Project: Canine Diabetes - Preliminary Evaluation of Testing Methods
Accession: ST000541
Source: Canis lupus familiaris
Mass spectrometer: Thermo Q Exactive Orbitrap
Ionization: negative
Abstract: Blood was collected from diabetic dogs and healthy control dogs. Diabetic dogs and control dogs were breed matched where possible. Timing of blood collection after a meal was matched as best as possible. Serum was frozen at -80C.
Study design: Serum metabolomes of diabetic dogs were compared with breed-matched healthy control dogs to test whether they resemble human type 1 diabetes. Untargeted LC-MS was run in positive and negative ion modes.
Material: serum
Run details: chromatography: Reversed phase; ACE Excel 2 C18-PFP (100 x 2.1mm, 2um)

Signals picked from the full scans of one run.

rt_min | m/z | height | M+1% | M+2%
16.84 | 212.911 | 1.4e5 | - | -
16.84 | 212.979 | 7.0e4 | - | -
16.85 | 174.887 | 2.4e5 | - | -
16.85 | 135.895 | 4.5e5 | - | -
16.85 | 148.919 | 4.0e5 | - | -
16.86 | 194.906 | 2.6e5 | - | -
16.86 | 248.960 | 1.1e5 | - | -
16.86 | 119.947 | 1.0e5 | - | -
16.86 | 118.933 | 4.0e5 | - | -
16.86 | 194.924 | 3.8e5 | - | -
16.86 | 553.131 | 7.9e4 | - | -
16.86 | 208.825 | 7.7e4 | - | -
16.87 | 141.924 | 2.5e5 | - | -
16.87 | 138.891 | 1.4e5 | - | -
16.87 | 122.000 | 1.2e5 | - | -
16.87 | 112.999 | 1.2e5 | - | -
16.88 | 102.957 | 3.2e5 | - | -
16.88 | 176.884 | 1.0e5 | - | -
16.88 | 774.529 | 8.6e4 | - | -
16.88 | 161.935 | 2.0e5 | - | -
16.88 | 171.831 | 1.4e5 | - | -
16.88 | 138.860 | 7.2e4 | - | -
16.89 | 99.925 | 3.2e5 | - | -
16.89 | 116.964 | 1.2e5 | - | -
16.89 | 182.900 | 1.1e5 | - | -
16.89 | 855.593 | 9.8e4 | - | -
16.89 | 162.843 | 7.0e4 | - | -
16.89 | 159.939 | 3.0e5 | - | -
16.90 | 169.834 | 2.6e5 | - | -
16.90 | 328.904 | 7.6e4 | - | -
16.91 | 92.007 | 2.2e5 | - | -
16.91 | 112.999 | 1.5e5 | - | -
16.91 | 163.897 | 1.3e5 | - | -
16.92 | 128.881 | 8.0e4 | - | -
16.92 | 164.839 | 7.3e4 | - | -
16.93 | 136.863 | 5.1e5 | - | -
16.93 | 98.939 | 2.5e5 | - | -
16.94 | 900.504 | 1.0e5 | 50 | -
16.94 | 830.587 | 1.6e5 | - | -
16.95 | 840.587 | 8.7e4 | - | -
16.96 | 104.954 | 1.3e5 | - | -
16.96 | 148.939 | 1.0e5 | - | -
16.97 | 854.587 | 2.3e5 | - | -
16.97 | 875.492 | 1.0e5 | - | -
16.97 | 149.994 | 5.0e5 | - | -
16.97 | 829.579 | 3.5e5 | - | -
16.98 | 116.964 | 9.8e4 | - | -
16.98 | 158.941 | 7.9e4 | - | -
16.99 | 180.973 | 1.9e5 | - | -
16.99 | 178.842 | 1.1e5 | - | -
16.99 | 800.545 | 3.5e5 | - | -
16.99 | 849.548 | 2.4e5 | - | -
16.99 | 129.976 | 2.1e5 | - | -
16.99 | 792.531 | 9.4e4 | 52 | -
17.00 | 874.490 | 1.5e5 | - | -
17.00 | 838.598 | 1.1e5 | 49 | -
17.00 | 848.545 | 4.5e5 | - | -
17.00 | 804.568 | 2.2e5 | - | -
17.01 | 100.999 | 7.5e4 | - | -
17.02 | 108.057 | 6.2e5 | 7 | -
17.02 | 160.063 | 6.0e5 | 6 | 7
17.02 | 144.032 | 5.8e5 | - | -
17.02 | 109.028 | 5.8e5 | - | -
17.02 | 188.058 | 5.6e5 | - | -
17.02 | 165.042 | 4.5e5 | - | -
17.02 | 163.062 | 4.4e5 | - | -
17.02 | 159.055 | 4.3e5 | - | -
17.02 | 186.078 | 3.9e5 | 5 | -
17.02 | 199.074 | 3.5e5 | - | -
17.02 | 96.033 | 3.5e5 | - | -
17.02 | 174.078 | 3.4e5 | - | -
17.02 | 146.024 | 3.4e5 | - | -
17.02 | 135.044 | 3.2e5 | - | -
17.02 | 97.040 | 3.2e5 | - | -
17.02 | 185.058 | 3.1e5 | - | -
17.02 | 160.039 | 3.0e5 | - | -
17.02 | 148.052 | 3.0e5 | - | -
17.02 | 211.074 | 2.9e5 | - | -
17.02 | 135.068 | 2.8e5 | - | -
17.02 | 148.039 | 2.8e5 | - | -
17.02 | 118.029 | 2.7e5 | - | -
17.02 | 176.058 | 2.6e5 | - | -
17.02 | 98.036 | 2.5e5 | - | -
17.02 | 138.031 | 2.4e5 | - | -
17.02 | 93.033 | 2.4e5 | - | -
17.02 | 186.042 | 2.4e5 | - | -
17.02 | 175.062 | 2.3e5 | - | -
17.02 | 82.041 | 2.3e5 | - | -
17.02 | 173.071 | 2.2e5 | - | -
17.02 | 200.058 | 2.1e5 | - | -
17.02 | 123.044 | 2.1e5 | - | -
17.02 | 209.058 | 2.0e5 | - | -
17.02 | 148.063 | 2.0e5 | - | -
17.02 | 137.047 | 1.9e5 | - | -
17.02 | 140.046 | 1.9e5 | - | -
17.02 | 150.055 | 1.9e5 | - | -
17.02 | 184.051 | 1.9e5 | - | -
17.02 | 163.026 | 1.8e5 | - | -
17.02 | 126.031 | 1.8e5 | - | -
17.02 | 136.015 | 1.7e5 | - | -
